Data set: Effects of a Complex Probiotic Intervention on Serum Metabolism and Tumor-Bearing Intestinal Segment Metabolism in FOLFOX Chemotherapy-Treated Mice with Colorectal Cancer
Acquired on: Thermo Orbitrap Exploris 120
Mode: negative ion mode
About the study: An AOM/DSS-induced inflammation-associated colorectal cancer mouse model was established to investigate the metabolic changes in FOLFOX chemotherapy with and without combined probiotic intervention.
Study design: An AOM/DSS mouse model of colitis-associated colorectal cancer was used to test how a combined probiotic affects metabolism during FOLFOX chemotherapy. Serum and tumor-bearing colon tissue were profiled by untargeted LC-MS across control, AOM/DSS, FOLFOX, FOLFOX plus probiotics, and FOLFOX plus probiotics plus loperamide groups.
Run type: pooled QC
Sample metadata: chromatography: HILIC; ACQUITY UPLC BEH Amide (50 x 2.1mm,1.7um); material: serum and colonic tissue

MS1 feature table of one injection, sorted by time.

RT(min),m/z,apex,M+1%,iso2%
0.19,543.956,5.0e5,-,-
0.19,618.950,3.7e5,-,-
0.22,547.305,1.9e6,-,-
0.22,230.996,7.8e5,-,-
0.23,250.144,2.0e6,-,-
0.23,135.970,1.9e6,-,-
0.23,257.138,1.9e6,-,-
0.23,425.256,1.8e6,-,-
0.23,353.032,1.7e6,-,-
0.23,353.213,1.6e6,-,-
0.23,252.072,1.3e6,-,-
0.23,307.157,1.1e6,-,-
0.23,349.204,1.1e6,-,-
0.23,245.048,9.8e5,-,-
0.23,367.011,6.8e5,-,-
0.23,509.329,5.7e5,-,-
0.23,410.160,4.7e5,-,-
0.24,323.167,1.7e6,-,-
0.24,337.183,1.3e6,-,-
0.24,407.185,1.0e6,-,-
0.25,301.021,1.8e6,-,-
0.25,521.292,1.8e6,-,-
0.25,82.908,1.7e6,-,-
0.25,188.001,1.7e6,-,-
0.25,226.060,1.3e6,-,-
0.25,197.019,1.3e6,-,-
0.25,743.190,1.2e6,-,-
0.25,153.022,9.1e5,-,-
0.26,236.095,1.8e6,-,-
0.26,249.006,1.6e6,-,-
0.26,321.172,1.2e6,-,-
0.26,261.006,1.0e6,-,-
0.26,423.072,6.6e5,-,-
0.27,523.307,1.9e6,-,-
0.27,411.182,1.9e6,-,-
0.27,247.027,1.8e6,-,-
0.27,409.058,1.4e6,-,-
0.29,276.028,1.8e6,-,-
0.31,311.294,1.9e6,-,-
0.32,337.235,1.7e6,-,-
0.33,352.220,1.6e6,-,-
0.33,224.066,4.7e5,-,-
0.34,404.182,1.4e6,-,-
0.34,400.221,1.2e6,-,-
0.35,339.208,1.7e6,35,-
0.35,353.232,1.6e6,-,-
0.35,154.036,1.5e6,-,-
0.35,428.183,1.1e6,-,-
0.35,267.113,1.1e6,-,-
0.35,869.529,1.1e6,-,-
0.35,251.029,1.1e6,-,-
0.35,364.211,9.8e5,-,-
0.35,423.219,8.9e5,-,-
0.35,409.234,7.5e5,-,-
0.35,623.441,7.1e5,-,-
0.35,845.528,5.4e5,-,-
0.35,365.205,4.5e5,-,-
0.36,645.425,2.0e6,54,-
0.36,70.164,1.8e6,-,-
0.36,677.451,1.7e6,-,-
0.36,693.427,1.4e6,-,-
0.36,327.198,9.5e5,-,-
0.36,843.513,9.3e5,-,-
0.36,349.203,8.6e5,-,-
0.36,679.465,8.6e5,-,-
0.36,164.986,7.6e5,-,-
0.36,82.954,7.1e5,-,-
0.36,621.427,6.7e5,-,-
0.36,326.186,5.9e5,-,-
0.36,187.006,5.8e5,-,-
0.37,427.177,1.3e6,-,-
0.37,520.245,1.2e6,-,-
0.37,474.260,1.0e6,-,-
0.37,429.193,9.8e5,-,-
0.37,401.233,5.1e5,-,-
0.38,242.220,1.8e6,-,-
0.38,116.035,1.7e6,-,-
0.38,206.045,1.7e6,-,-
0.38,397.258,1.5e6,-,-
0.38,171.056,1.5e6,-,-
0.38,442.242,1.5e6,-,-
0.38,100.004,9.3e5,-,-
0.38,181.994,8.4e5,-,-
0.38,253.199,7.5e5,-,-
0.38,121.971,7.0e5,-,-
0.38,483.439,4.4e5,-,-
0.40,399.273,1.9e6,-,-
0.40,312.001,1.8e6,-,-
0.40,373.258,1.7e6,-,-
0.40,316.133,1.6e6,-,-
0.40,308.118,1.5e6,-,-
0.40,177.040,1.4e6,-,-
0.40,623.466,9.3e5,-,-
0.40,86.024,8.3e5,-,-
0.40,459.258,7.5e5,-,-
0.40,176.035,4.2e5,-,-
0.40,130.087,3.9e5,-,-
0.41,434.273,2.0e6,-,-
0.41,307.226,1.9e6,-,-
0.41,525.268,1.8e6,-,-
0.41,798.533,1.2e6,-,-
0.41,204.029,5.6e5,-,-
0.41,277.180,4.1e5,-,-
0.42,533.273,2.0e6,-,-
0.42,329.017,1.8e6,-,-
0.42,429.248,1.8e6,-,-
0.42,356.170,1.7e6,-,-
0.42,221.154,1.6e6,-,-
0.42,210.982,6.9e5,-,-
0.42,427.233,6.0e5,-,-
0.42,471.258,5.8e5,-,-
0.43,208.985,2.0e6,-,-
0.43,487.289,1.9e6,-,-
0.43,193.107,1.9e6,-,-
0.43,115.003,1.8e6,-,-
0.43,501.247,1.7e6,-,-
0.43,337.236,1.7e6,22,-
0.43,364.050,1.5e6,-,-
0.43,85.029,1.3e6,-,-
0.43,556.265,9.9e5,-,-
0.43,449.265,8.7e5,-,-
0.43,262.050,8.4e5,-,-
0.43,457.279,8.2e5,-,-
0.43,479.264,7.3e5,-,-
0.43,379.224,6.9e5,-,-
0.43,83.013,6.1e5,-,-
0.43,100.012,4.9e5,-,-
0.43,353.209,4.3e5,-,-
0.44,94.980,2.0e6,-,-
0.44,311.221,1.9e6,15,-
0.44,155.001,1.6e6,-,-
0.44,243.195,1.3e6,-,-
0.44,221.081,1.1e6,-,-
0.44,423.250,1.1e6,-,-
0.44,443.173,8.7e5,-,-
0.44,422.217,4.9e5,-,-
0.44,529.281,4.4e5,-,-
0.44,376.220,3.5e5,-,-
0.44,185.012,3.4e5,-,-
0.45,121.040,1.7e6,-,-
0.45,641.328,1.6e6,-,-
0.45,267.195,1.5e6,-,-
0.45,302.597,1.4e6,35,-
0.45,357.047,1.3e6,-,-
0.45,359.045,1.2e6,-,-
0.45,153.019,1.2e6,-,-
0.45,226.011,1.1e6,-,-
0.45,199.133,1.0e6,-,-
0.45,313.097,7.8e5,-,-
0.45,437.303,7.6e5,-,-
0.45,271.959,6.5e5,-,-
0.45,211.133,5.8e5,-,-
0.45,272.942,5.6e5,-,-
0.45,269.961,5.6e5,-,-
0.45,270.945,5.1e5,-,-
0.45,252.934,4.2e5,-,-
0.45,365.266,4.1e5,-,-
0.45,207.952,3.6e5,-,-
0.45,389.289,3.5e5,-,-
0.45,134.894,3.3e5,-,-
0.45,606.202,3.1e5,-,-
0.46,357.154,1.7e6,-,-
0.46,115.039,1.6e6,-,-
0.46,129.010,1.5e6,-,-
0.46,265.180,7.9e5,-,-
0.46,173.118,7.6e5,-,-
0.46,360.253,4.5e5,-,-
0.46,172.957,2.7e5,-,-
0.46,101.060,2.3e5,-,-
0.46,142.981,2.2e5,-,-
0.46,191.038,1.9e5,-,-
0.47,313.237,1.6e6,-,-
0.47,215.164,1.5e6,-,-
0.47,129.091,9.3e5,-,-
0.47,143.991,5.4e5,-,-
0.47,217.002,5.1e5,-,-
0.47,381.239,3.3e5,-,-
0.47,123.975,3.2e5,-,-
0.47,82.954,2.5e5,-,-
0.47,142.020,2.3e5,-,-
0.47,208.064,2.3e5,-,-
0.48,625.297,1.9e6,33,14
0.48,395.045,8.1e5,-,-
0.48,501.947,5.9e5,-,-
0.48,197.117,3.2e5,-,-
0.48,279.613,2.4e5,-,-
0.48,273.980,1.9e5,-,-
0.49,599.281,2.0e6,24,-
0.49,606.980,1.9e6,19,-
0.49,416.969,1.7e6,-,-
0.49,344.985,1.7e6,-,-
0.49,199.021,1.5e6,-,-
0.49,666.287,1.3e6,-,-
0.49,257.027,1.3e6,-,-
0.49,210.985,1.2e6,-,-
0.49,135.029,1.0e6,-,-
0.49,644.936,8.5e5,-,-
0.49,541.226,8.1e5,-,-
0.49,273.001,7.8e5,-,-
0.49,840.955,7.6e5,-,-
0.49,597.265,7.1e5,-,-
0.49,591.007,6.8e5,-,-
0.49,309.986,5.4e5,-,-
0.49,214.995,5.0e5,-,-
0.49,330.996,4.6e5,-,-
0.49,343.991,4.5e5,-,-
0.49,254.990,4.5e5,-,-
0.49,856.928,4.2e5,-,-
0.49,226.959,4.2e5,-,-
0.49,948.578,4.0e5,-,-
0.49,937.526,3.7e5,-,-
0.49,818.972,3.6e5,-,-
0.49,112.051,3.5e5,-,-
0.49,824.979,3.5e5,-,-
0.49,563.209,3.4e5,-,-
0.49,122.969,3.3e5,-,-
0.49,244.137,3.1e5,-,-
0.49,385.000,2.6e5,-,-
0.49,664.271,2.0e5,-,-
0.49,437.289,1.7e5,-,-
0.51,124.971,1.7e6,-,-
0.51,204.033,7.8e5,-,-
0.51,531.297,7.4e5,30,-
0.51,673.281,6.0e5,-,-
0.51,251.999,4.6e5,-,-
0.51,194.990,4.1e5,-,-
0.51,381.263,4.0e5,-,-
0.51,217.970,4.0e5,-,-
0.51,485.973,3.5e5,-,-
0.51,946.563,3.4e5,-,-
0.51,151.006,2.4e5,-,-
0.51,413.162,2.3e5,-,-
0.52,106.041,1.1e6,-,-
0.52,538.081,9.7e5,-,-
0.52,201.996,8.9e5,-,-
0.52,122.978,8.5e5,-,-
0.52,296.007,8.4e5,-,-
0.52,455.315,8.1e5,34,-
0.52,168.102,5.3e5,-,-
0.52,88.040,3.6e5,-,-
0.52,271.006,3.6e5,-,-
0.52,440.227,3.1e5,-,-
0.52,412.195,2.5e5,-,-
0.52,181.011,2.2e5,-,-
0.52,517.920,2.1e5,-,-
0.53,148.040,1.2e6,-,-
0.53,174.055,9.1e5,-,-
0.53,207.050,8.8e5,-,-
0.53,175.024,6.2e5,-,-
0.53,185.117,4.8e5,-,-
0.53,168.999,3.3e5,-,-
0.53,227.128,2.5e5,-,-
0.54,79.957,2.0e6,-,-
0.54,187.133,1.0e6,-,-
0.54,315.253,9.9e5,-,-
0.54,497.165,8.7e5,-,-
0.54,111.947,6.6e5,-,-
0.54,496.271,6.1e5,33,-
0.54,381.030,5.2e5,-,-
0.54,89.027,3.5e5,-,-
0.54,114.055,2.7e5,-,-
0.54,380.045,2.0e5,-,-
0.55,226.995,9.6e5,-,-
0.55,193.022,6.9e5,-,-
0.55,475.198,6.3e5,-,-
0.55,249.076,5.3e5,-,-
0.55,391.211,5.0e5,-,-
0.55,399.183,4.8e5,-,-
0.55,255.087,4.4e5,-,-
0.56,379.249,1.7e6,21,-
0.56,416.228,1.7e6,25,-
0.56,101.024,1.3e6,-,-
0.56,442.243,1.2e6,-,-
0.56,998.593,1.1e6,51,25
0.56,194.048,1.1e6,-,-
0.56,241.071,1.0e6,19,-
0.56,302.061,7.8e5,-,-
0.56,962.536,6.0e5,-,-
0.56,285.035,5.3e5,-,-
0.56,209.031,4.6e5,-,-
0.56,936.520,4.5e5,-,-
0.56,367.098,4.0e5,-,-
0.56,827.553,3.6e5,-,-
0.56,982.599,3.5e5,-,-
0.56,130.058,2.3e5,-,-
0.56,255.122,2.3e5,-,-
0.56,236.104,2.3e5,-,-
0.56,190.017,1.8e5,-,-
0.56,156.066,1.6e5,-,-
0.57,918.592,1.3e6,-,-
0.57,871.574,1.2e6,52,-
0.57,850.594,1.0e6,45,-
0.57,145.086,7.8e5,-,-
0.57,916.576,6.2e5,64,-
0.57,848.578,5.6e5,62,-
0.57,490.292,4.6e5,-,-
0.57,996.577,4.0e5,46,-
0.57,285.206,3.5e5,-,-
0.57,964.556,3.4e5,-,-
0.57,355.247,3.1e5,-,-
0.57,187.097,2.3e5,-,-
0.57,994.562,2.2e5,-,-
0.58,852.609,1.8e6,43,-
0.58,890.590,9.1e5,-,-
0.58,508.301,7.4e5,-,-
0.58,798.540,4.8e5,57,-
0.58,96.512,4.7e5,-,-
0.58,888.573,4.5e5,-,-
0.58,963.568,4.1e5,-,-
0.58,912.522,3.9e5,-,-
0.58,855.585,3.4e5,-,-
0.58,85.948,3.2e5,-,-
0.58,867.547,2.8e5,-,-
0.58,978.567,2.7e5,-,-
0.58,979.567,2.7e5,-,-
0.58,464.276,2.4e5,-,-
0.58,96.624,2.4e5,-,-
0.58,809.504,2.1e5,-,-
0.58,874.594,2.0e5,-,-
0.59,778.571,1.5e6,49,20
0.59,83.170,1.3e6,-,-
0.59,843.547,1.2e6,64,-
0.59,736.525,1.2e6,44,-
0.59,937.554,1.2e6,-,-
0.59,826.594,1.1e6,49,-
0.59,938.542,9.6e5,-,-
0.59,109.040,9.5e5,-,-
0.59,450.357,8.9e5,-,-
0.59,180.015,8.1e5,-,-
0.59,760.525,7.8e5,52,-
0.59,83.058,7.8e5,-,-
0.59,744.494,7.5e5,56,-
0.59,301.103,7.4e5,-,-
0.59,147.011,7.4e5,-,-
0.59,954.568,7.3e5,72,-
0.59,952.551,7.2e5,-,-
0.59,838.558,7.1e5,63,-
0.59,321.090,7.0e5,-,-
0.59,85.837,6.5e5,-,-
0.59,896.637,6.3e5,-,-
0.59,304.077,5.8e5,-,-
0.59,83.281,5.6e5,-,-
0.59,920.525,5.6e5,69,-
0.59,922.538,5.3e5,57,-
0.59,83.394,5.2e5,-,-
0.59,970.561,5.1e5,63,-
0.59,810.505,4.9e5,69,-
0.59,828.609,4.7e5,-,-
0.59,956.582,4.5e5,-,-
0.59,965.596,3.7e5,-,-
0.59,93.509,3.6e5,-,-
0.59,924.554,3.5e5,-,-
0.59,520.244,3.2e5,-,-
0.59,854.584,3.2e5,-,-
0.59,86.061,3.0e5,-,-
0.59,145.050,3.0e5,-,-
0.59,480.273,2.8e5,-,-
0.59,151.039,2.7e5,-,-
0.59,495.307,2.7e5,-,-
0.59,201.149,2.2e5,-,-
0.59,448.245,1.9e5,-,-
0.59,251.128,1.7e5,-,-
0.61,720.494,1.5e6,41,-
0.61,913.553,1.4e6,74,36
0.61,786.504,1.1e6,53,-
0.61,939.569,1.1e6,-,-
0.61,940.557,8.5e5,-,-
0.61,896.524,8.2e5,42,24
0.61,80.391,7.4e5,-,-
0.61,93.398,6.5e5,-,-
0.61,928.552,6.5e5,86,-
0.61,142.060,5.9e5,-,-
0.61,708.494,5.3e5,-,-
0.61,202.090,5.2e5,-,-
0.61,1100.747,5.2e5,59,-
0.61,132.048,4.2e5,-,-
0.61,734.509,3.8e5,-,-
0.61,972.576,3.7e5,69,-
0.61,1102.761,3.6e5,-,-
0.61,1098.734,3.6e5,72,-
0.61,406.192,3.3e5,-,-
0.61,732.494,3.3e5,-,-
0.61,872.632,3.2e5,-,-
0.61,911.535,3.0e5,-,-
0.61,240.036,2.8e5,-,-
0.61,785.506,2.6e5,-,-
0.61,213.112,2.4e5,-,-
0.61,966.579,1.9e5,-,-
0.61,496.244,1.8e5,-,-
0.62,726.541,1.8e6,41,21
0.62,155.020,1.2e6,-,-
0.62,794.570,9.9e5,46,-
0.62,233.117,7.5e5,-,-
0.62,493.291,7.4e5,29,-
0.62,535.301,6.9e5,35,-
0.62,1074.733,6.4e5,79,-
0.62,802.597,6.3e5,56,-
0.62,85.171,5.7e5,-,-
0.62,941.583,5.7e5,-,-
0.62,84.723,4.1e5,-,-
